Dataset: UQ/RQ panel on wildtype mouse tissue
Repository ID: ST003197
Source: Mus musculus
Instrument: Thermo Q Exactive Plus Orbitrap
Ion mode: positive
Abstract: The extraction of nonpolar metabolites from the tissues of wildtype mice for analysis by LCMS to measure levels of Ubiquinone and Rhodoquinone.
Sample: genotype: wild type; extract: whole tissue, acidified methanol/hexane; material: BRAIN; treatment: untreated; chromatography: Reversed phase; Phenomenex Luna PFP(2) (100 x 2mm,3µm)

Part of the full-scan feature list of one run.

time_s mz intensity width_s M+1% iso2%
524 863.627 1.6e4 1 - -
525 660.494 2.5e4 108 - -
525 881.642 2.2e4 2 - -
525 941.713 2.1e4 3 61 -
525 726.456 1.9e4 41 - -
525 704.518 1.7e4 18 - -
525 764.523 1.5e4 1 - -
525 639.615 1.5e4 2 - -
525 879.609 2.1e4 2 - -
525 751.531 2.0e4 5 - -
525 649.448 1.9e4 7 34 -
525 934.601 1.7e4 11 - -
525 908.688 2.5e4 9 - -
525 905.647 1.9e4 2 - -
525 899.742 1.9e4 2 - -
525 702.538 1.6e4 1 - -
525 881.652 2.2e4 2 - -
525 760.582 2.1e4 25 - -
525 810.545 2.0e4 17 65 -
525 796.531 1.6e4 4 - -
525 633.461 1.6e4 2 - -
525 762.566 1.5e4 1 - -
525 880.624 1.4e4 3 - -
526 601.465 1.9e4 2 - -
526 925.729 1.9e4 3 - -
526 649.441 1.5e4 1 - -
527 649.451 1.7e4 2 - -
527 702.538 1.7e4 1 - -
527 689.524 1.5e4 7 - -
527 730.566 2.0e4 21 - -
527 889.654 1.4e4 1 - -
527 649.443 1.7e4 1 - -
527 787.606 1.5e4 3 - -
527 774.584 1.5e4 7 - -
527 934.699 1.4e4 1 - -
527 748.554 1.7e4 16 - -
527 619.439 1.5e4 8 - -
528 762.560 1.8e4 8 - -
528 850.670 1.8e4 10 - -
528 866.683 1.5e4 2 - -
528 639.411 1.4e4 21 - -
528 601.468 1.5e4 3 - -
528 886.709 2.0e4 10 79 -
528 927.719 1.5e4 5 - -
528 938.730 2.4e4 10 - -
528 697.655 2.0e4 54 - -
528 881.654 2.2e4 3 - -
528 731.484 1.8e4 13 - -
528 677.481 1.7e4 3 - -
528 857.660 1.6e4 8 - -
529 915.695 2.7e4 4 - -
529 649.447 2.0e4 2 - -
529 753.513 1.7e4 9 - -
529 934.706 1.7e4 3 - -
529 682.487 1.5e4 8 - -
529 661.497 1.4e4 1 - -
530 931.670 1.7e4 1 - -
530 731.492 1.6e4 2 - -
530 811.689 1.4e4 17 - -
530 935.731 4.3e4 6 - -
530 892.687 3.4e4 145 - -
530 924.759 3.0e4 30 - -
530 871.725 3.0e4 15 - -
530 899.747 2.6e4 3 - -
530 865.678 2.6e4 24 - -
530 941.709 2.3e4 9 - -
530 872.744 1.5e4 10 - -
530 610.628 5.2e4 2 - -
530 710.517 1.7e4 1 - -
531 649.455 1.8e4 1 - -
531 617.470 1.6e4 5 - -
531 701.406 3.4e4 14 - -
531 940.738 1.6e4 14 - -
531 899.758 1.6e4 2 - -
531 841.692 1.5e4 3 - -
531 881.651 2.3e4 2 - -
531 905.644 1.7e4 1 - -
531 840.537 1.7e4 1 - -
531 659.511 1.5e4 13 - -
531 730.574 1.7e4 2 - -
531 649.446 1.5e4 2 46 -
531 645.513 1.7e4 3 - -
531 710.505 1.5e4 1 - -
531 785.573 1.5e4 5 - -
531 947.539 1.5e4 2 - -
532 631.545 3.1e4 33 - -
532 764.534 1.5e4 18 - -
532 658.511 2.5e4 59 - -
532 899.743 2.2e4 2 - -
532 889.670 2.1e4 22 - -
532 748.553 1.8e4 19 - -
532 673.526 1.7e4 6 - -
532 863.632 1.6e4 7 - -
532 882.673 1.5e4 2 - -
532 887.691 1.5e4 1 - -
532 843.695 1.5e4 2 - -
532 661.503 1.8e4 7 - -
532 633.459 1.5e4 2 - -
532 866.683 1.6e4 3 - -
533 677.488 1.5e4 1 - -
533 643.520 1.5e4 5 - -
534 633.639 1.5e4 35 - -
534 935.731 4.5e4 6 - -
534 892.696 3.1e4 2 - -
534 905.649 2.5e4 4 41 -
534 649.451 1.9e4 5 - -
534 787.602 1.8e4 7 - -
534 914.737 1.7e4 3 - -
534 880.617 1.4e4 2 - -
534 967.712 1.4e4 8 - -
534 677.477 1.7e4 5 - -
534 835.569 1.5e4 1 - -
534 788.627 2.1e4 35 - -
534 916.695 1.6e4 9 - -
534 866.681 1.5e4 1 - -
535 700.559 1.6e4 29 - -
535 689.531 1.5e4 3 - -
535 601.465 1.7e4 4 - -
535 702.535 1.7e4 6 - -
535 796.530 1.5e4 6 - -
535 762.562 1.5e4 2 - -
535 840.536 1.5e4 1 - -
535 751.524 2.1e4 12 - -
535 682.487 1.4e4 8 - -
535 925.735 2.9e4 3 - -
535 899.751 2.1e4 3 - -
535 882.665 2.0e4 4 - -
535 810.557 2.0e4 3 - -
535 850.671 1.8e4 35 - -
535 619.437 1.6e4 5 - -
535 940.740 1.6e4 8 - -
535 732.556 2.0e4 11 - -
536 710.513 1.9e4 24 - -
536 704.517 1.8e4 6 - -
536 749.550 1.5e4 3 - -
536 661.503 2.0e4 11 - -
536 786.609 1.9e4 2 - -
536 689.533 1.6e4 1 - -
536 666.463 1.5e4 37 - -
536 811.571 1.7e4 2 - -
537 645.508 1.8e4 4 - -
537 934.602 1.7e4 9 - -
537 967.704 1.6e4 3 - -
537 880.634 1.5e4 3 - -
537 820.616 1.5e4 4 - -
537 677.483 1.7e4 4 - -
537 764.523 1.6e4 5 - -
537 886.709 2.4e4 7 - -
537 882.658 2.3e4 1 - -
537 925.729 2.3e4 1 - -
537 729.412 2.2e4 5 - -
537 945.730 1.9e4 7 - -
537 866.678 1.8e4 4 - -
537 861.591 1.7e4 2 - -
537 934.705 1.7e4 2 - -
537 934.883 1.5e4 10 - -
537 863.642 1.5e4 3 - -
537 649.443 1.7e4 5 - -
538 801.590 1.5e4 1 - -
538 702.524 1.6e4 3 - -
538 689.525 1.5e4 4 - -
538 753.516 1.6e4 8 - -
538 945.718 1.5e4 1 - -
538 881.642 2.4e4 1 - -
538 788.620 1.9e4 2 - -
538 905.638 1.8e4 2 - -
538 835.588 1.5e4 1 - -
539 879.620 2.0e4 3 - -
539 629.503 1.6e4 10 - -
539 693.474 1.6e4 5 - -
539 610.631 4.7e4 2 - -
539 762.560 1.6e4 10 - -
539 633.457 1.5e4 6 - -
539 951.723 1.5e4 1 - -
540 934.883 1.5e4 1 - -
540 601.476 1.6e4 4 - -
540 693.486 1.6e4 1 - -
540 732.560 1.6e4 2 - -
540 935.732 4.4e4 1 66 -
540 885.697 3.8e4 43 - -
540 881.646 3.0e4 12 - -
540 871.726 2.9e4 6 - -
540 938.731 2.7e4 12 - -
540 941.712 2.6e4 15 65 -
540 931.692 1.9e4 2 70 -
540 787.604 1.9e4 11 - -
540 841.691 1.8e4 2 62 -
540 872.751 1.7e4 3 - -
540 882.663 1.5e4 2 - -
540 912.734 3.5e4 62 - -
540 764.530 1.7e4 3 - -
540 600.610 1.5e4 5 - -
540 840.562 1.5e4 2 - -
540 915.702 2.6e4 3 - -
540 925.727 2.1e4 2 70 -
540 690.525 1.7e4 19 - -
540 673.530 1.5e4 3 - -
541 915.696 2.9e4 18 - -
541 899.752 2.0e4 2 - -
541 677.490 1.9e4 1 - -
